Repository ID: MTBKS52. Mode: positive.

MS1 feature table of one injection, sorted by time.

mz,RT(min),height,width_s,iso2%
543.474,15.15,7.1e0,7,-
618.609,15.16,3.4e1,15,-
579.579,15.16,2.3e1,3,-
635.646,15.16,2.0e1,4,-
523.257,15.16,1.3e1,4,-
304.981,15.16,1.2e1,6,-
687.162,15.16,1.2e1,5,-
699.702,15.16,8.1e0,3,-
244.894,15.17,2.9e1,6,-
644.633,15.17,2.2e1,4,-
617.591,15.17,2.1e1,4,-
401.294,15.17,1.3e1,5,-
573.531,15.17,1.2e1,4,-
165.998,15.18,4.9e1,7,-
593.587,15.18,2.8e1,6,-
558.522,15.18,2.5e1,5,-
631.605,15.18,2.0e1,7,-
101.967,15.18,1.7e1,16,-
530.484,15.18,1.3e1,4,-
454.435,15.18,1.2e1,3,-
619.613,15.19,2.5e1,5,-
508.289,15.19,2.4e1,7,-
688.682,15.19,2.0e1,4,-
523.511,15.19,1.9e1,4,-
101.012,15.20,3.9e1,38,-
506.484,15.20,2.5e1,6,-
537.540,15.20,2.3e1,3,-
518.482,15.20,2.3e1,5,-
547.502,15.20,1.5e1,6,-
630.610,15.20,3.0e1,9,-
117.964,15.20,2.8e1,4,-
597.615,15.20,1.9e1,4,-
492.458,15.20,1.8e1,4,-
493.474,15.20,1.3e1,6,-
402.831,15.20,8.6e0,5,-
284.918,15.21,4.8e1,9,-
608.622,15.21,3.6e1,5,-
526.537,15.21,3.4e1,5,-
498.511,15.21,2.6e1,10,-
539.203,15.21,2.0e1,7,-
182.195,15.21,1.7e1,12,-
207.020,15.21,1.3e1,3,-
726.687,15.21,1.0e1,3,-
562.536,15.22,4.4e1,5,-
338.347,15.22,2.1e1,4,-
449.283,15.22,2.0e1,5,-
668.617,15.22,1.5e1,5,-
581.245,15.22,1.1e1,6,-
606.613,15.23,4.4e1,12,-
636.659,15.23,4.4e1,13,-
138.982,15.23,4.3e1,13,-
467.287,15.23,3.5e1,12,-
610.629,15.23,3.4e1,6,-
314.282,15.23,3.2e1,3,-
639.159,15.23,1.6e1,4,-
513.537,15.23,1.0e1,5,-
186.984,15.24,6.0e1,51,-
510.509,15.24,4.1e1,3,-
620.618,15.24,3.8e1,5,-
484.492,15.24,2.6e1,11,-
567.579,15.24,1.9e1,7,-
125.979,15.24,1.4e1,4,-
114.020,15.25,2.8e1,6,-
676.678,15.25,2.7e1,11,-
498.497,15.25,2.4e1,5,-
647.639,15.25,1.8e1,5,-
569.585,15.25,1.7e1,4,-
113.971,15.25,1.7e1,2,-
102.511,15.25,1.5e1,4,-
696.617,15.25,1.0e1,3,-
574.538,15.25,3.5e1,2,-
644.614,15.25,3.0e1,5,-
241.889,15.25,2.5e1,6,-
380.337,15.25,1.7e1,5,-
527.538,15.25,1.6e1,8,-
538.534,15.26,5.1e1,3,-
566.578,15.26,4.3e1,8,-
563.546,15.26,2.6e1,14,-
506.473,15.26,2.5e1,4,-
156.993,15.26,2.0e1,4,-
533.499,15.26,1.8e1,6,-
113.516,15.26,1.5e1,3,-
166.994,15.26,9.1e0,3,-
115.968,15.27,6.0e1,17,-
541.214,15.27,5.1e1,7,-
608.615,15.27,4.5e1,9,-
223.994,15.27,4.2e1,5,-
579.570,15.27,2.8e1,5,-
623.637,15.27,2.1e1,6,-
661.680,15.27,2.0e1,5,-
560.529,15.28,3.3e1,13,-
650.671,15.28,3.2e1,6,-
583.618,15.28,2.2e1,3,-
137.971,15.28,1.6e1,6,-
654.599,15.28,1.1e1,4,-
545.210,15.28,1.0e1,5,-
401.310,15.28,9.1e0,4,-
632.616,15.29,4.2e1,4,-
142.988,15.29,4.0e1,5,-
338.354,15.29,3.1e1,6,-
